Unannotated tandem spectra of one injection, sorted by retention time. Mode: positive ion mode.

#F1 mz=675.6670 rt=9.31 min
640.6307	100
360.3537	14
675.6680	12

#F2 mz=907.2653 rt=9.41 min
907.2615	100
430.0880	10
429.0878	8
355.0696	7
356.0714	5
341.0174	3
281.0507	3
221.0830	2
625.5163	2
342.0160	2
603.5383	1
604.5435	1
624.5057	1
282.0477	1
295.1037	1
266.9982	1
504.1163	1
285.2260	1
871.7579	1
503.1059	1
222.0816	1
651.5472	1

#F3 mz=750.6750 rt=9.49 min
750.6735	100
88.1127	15
549.4872	10
477.3929	3
479.4099	2
493.4229	2
451.3799	2
453.3920	1
521.4572	1
505.4262	1
563.5047	1

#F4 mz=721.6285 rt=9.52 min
721.6264	100
580.5447	9
465.4028	5
59.0662	5
661.5583	4
451.2313	4
59.0772	2
663.6365	2
661.5474	2
580.5660	2
549.5078	2

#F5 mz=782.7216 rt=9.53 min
184.0727	100
782.7279	30
551.5072	23
88.1145	13
523.4728	12
747.6443	10
521.4557	9
547.4792	9
723.5139	8
723.4861	8
577.5143	7
599.5072	6
495.4414	4

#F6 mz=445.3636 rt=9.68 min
445.3623	100
341.0193	68
316.1862	18
324.9744	16
385.3526	14
147.0670	14
267.0058	13
428.3756	12
417.3647	12
207.0317	11
429.0961	9
427.3406	9
73.0482	8
318.1884	8
203.1237	6
186.1191	6
185.1210	6
165.0976	6
324.9984	5
73.0534	5
57.0734	4
163.1476	4

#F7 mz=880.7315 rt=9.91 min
880.7374	100
535.4698	11
863.6874	11
197.0796	6
559.4702	3
623.5041	3
561.4828	3
621.4978	2
862.8041	2
798.6681	2
583.4694	2
609.4816	1
311.2681	1
575.5082	1
581.4619	1
201.1600	1
635.5136	1
863.7430	1
163.1480	1
621.4721	1
311.2411	1
607.4623	1

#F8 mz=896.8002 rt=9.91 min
599.5002	100
879.7339	99
601.5112	56
597.4816	37
600.5056	35
598.4876	34
575.4946	30
574.4929	24
625.5078	13
603.5256	11
573.4868	10
602.5212	9
624.5087	9
861.7255	9
596.4718	8
576.5056	6
623.4944	6
549.4761	6
577.5122	6
651.5286	6
622.4871	5
548.4767	5

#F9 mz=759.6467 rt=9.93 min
759.6430	100
184.0730	35
741.7062	3
185.0757	3
503.4132	2
531.4378	2
509.4373	2
757.2424	1
481.4225	1

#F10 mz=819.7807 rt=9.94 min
546.4597	100
522.4595	89
574.4907	89
524.4746	61
548.4753	51
521.4556	50
545.4556	50
802.7006	46
576.5071	42
573.4871	39
523.4715	36
520.4439	33
602.5201	31
547.4714	25
519.4410	18
575.5021	18
550.4916	15
784.6899	14
601.5164	11
549.4849	8
817.1107	6
604.5350	6

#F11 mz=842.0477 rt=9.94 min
546.4706	100
521.4638	73
522.4532	67
574.5020	48
603.5450	47
495.4437	45
545.4585	44
524.4710	41
573.4829	34
522.4792	27
520.4512	24
575.4958	23
550.5037	22
825.6878	20
576.5510	17
548.4609	17
524.4506	16
523.4459	16
523.4920	16
577.5248	14
601.5272	12
575.5195	11

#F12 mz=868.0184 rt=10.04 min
611.8900	100
863.7075	94
88.1139	71
579.5229	67
564.7871	60
551.4926	52
578.5200	34
611.5731	28
565.8022	27
580.5283	24
597.4650	20
89.1169	15
116.1456	15
594.5032	14
587.4829	14
580.5485	13
863.7540	8
610.8874	7
554.5230	7
239.2340	4

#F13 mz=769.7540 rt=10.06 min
496.4446	100
524.4757	76
495.4413	58
552.5073	44
523.4717	34
551.5027	17
468.4133	15
580.5370	11
467.4102	9

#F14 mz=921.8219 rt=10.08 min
576.5059	100
575.5023	64
904.7487	31
648.5040	30
624.5058	23
647.5020	12
623.5002	11
600.5039	7
311.2365	6
574.4879	6
650.5207	5
622.4913	4

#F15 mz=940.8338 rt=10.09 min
940.8247	100
88.1125	15
629.5501	5
625.5156	3
925.7333	3
603.5349	3
923.7659	2
631.5724	2
627.5389	1
925.6979	1
549.4808	1
923.7408	1

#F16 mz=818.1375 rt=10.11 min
799.6760	100
579.5422	76
521.4641	72
184.0807	64
551.5140	37
547.4775	37
416.0646	32
577.5273	19
523.4973	18
184.0676	11

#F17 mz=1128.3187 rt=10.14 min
1128.3165	100
429.0862	13
355.0685	11
281.0511	4
1111.2904	3
503.1046	3
221.0841	3
341.0166	2
295.1032	1
207.0319	1
577.1389	1
415.0296	1
369.1234	1
147.0657	1

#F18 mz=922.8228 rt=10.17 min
601.5186	100
905.7591	86
625.5183	82
575.5028	73
649.5190	67
623.5034	38
313.2553	13
599.5031	11
651.5333	10
337.2730	9
339.2885	8
573.4857	8
627.5327	8
887.7421	7
287.2367	7
577.5184	7
603.5315	7
919.8339	6
295.2428	4
269.2251	4
203.1790	4

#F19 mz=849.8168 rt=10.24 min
576.5071	100
550.4927	92
578.5234	56
549.4885	53
575.5041	52
577.5173	28
604.5382	27
552.5070	25
551.5009	15
832.7369	13
603.5320	10
553.5082	5
574.4920	4

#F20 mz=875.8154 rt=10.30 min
576.5090	100
602.5248	97
578.5239	80
575.5056	60
601.5211	50
577.5205	46
858.7654	27
604.5402	23
603.5366	10
872.9879	5
840.7542	4

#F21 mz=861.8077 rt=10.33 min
564.5071	100
562.4923	79
588.5069	70
602.5236	66
576.5068	52
563.5039	51
604.5364	39
561.4870	38
587.5020	31
844.7474	30
601.5211	27
575.5037	26
574.4918	20
590.5236	15
566.5222	14
603.5328	14
573.4872	8
565.5261	8
578.5255	8
589.5225	7
538.4955	7
826.7377	6

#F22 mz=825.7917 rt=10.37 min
552.4993	100
551.4952	92
525.4764	49
550.4929	44
524.4739	38
580.5352	37
526.4834	37
579.5255	34
553.5118	26
578.5251	19
554.5084	17
549.4890	12
523.4727	11
608.5720	7
496.4472	6

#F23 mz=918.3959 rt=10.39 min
613.8935	100
614.8991	14
612.8875	14

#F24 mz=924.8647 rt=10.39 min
603.5352	100
625.5198	63
907.7777	46
577.5202	33
651.5360	31
627.5350	15
623.5046	12
339.2901	11
287.2364	10
601.5198	9
313.2556	8
269.2262	6
203.1790	5
575.4996	4
889.7655	4

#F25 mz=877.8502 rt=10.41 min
578.5171	100
577.5115	93
603.5262	92
604.5298	84
579.5258	76
580.5292	61
576.5079	48
602.5231	48
860.7697	31
575.5027	12
601.5183	10
605.5429	7
606.5435	7
842.7549	5
874.9892	4

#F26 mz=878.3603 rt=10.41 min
578.5190	100
604.5307	92
579.5253	90
577.5129	78
580.5300	69
603.5272	69
602.5209	36
576.5085	35
605.5359	34
581.5317	21
861.7729	12
860.7701	8
601.5314	6
606.5571	4
575.5002	4

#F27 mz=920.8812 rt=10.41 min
615.8998	100
614.8953	66
613.8911	25
616.9099	18
88.1136	11
616.8854	8
102.1278	7

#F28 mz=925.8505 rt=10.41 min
604.5389	100
603.5367	55
908.7781	52
626.5243	35
578.5218	28
624.5080	23
628.5388	22
577.5189	18
625.5193	17
652.5399	17
623.5007	12
627.5299	12
287.2373	9
203.1785	7
651.5385	6
269.2270	6
339.2901	5
341.3054	5
606.5526	5
288.2405	5
890.7672	5
602.5230	4

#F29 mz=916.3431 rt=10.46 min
916.3402	100
611.8789	50
612.8855	45
613.8905	18
610.8728	5

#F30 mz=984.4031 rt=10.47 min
984.4123	100
102.1280	53
88.1132	11
601.5184	7
577.5225	4
100.1147	3
603.5731	3
601.5048	3

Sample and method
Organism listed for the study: Homo sapiens
Dataset: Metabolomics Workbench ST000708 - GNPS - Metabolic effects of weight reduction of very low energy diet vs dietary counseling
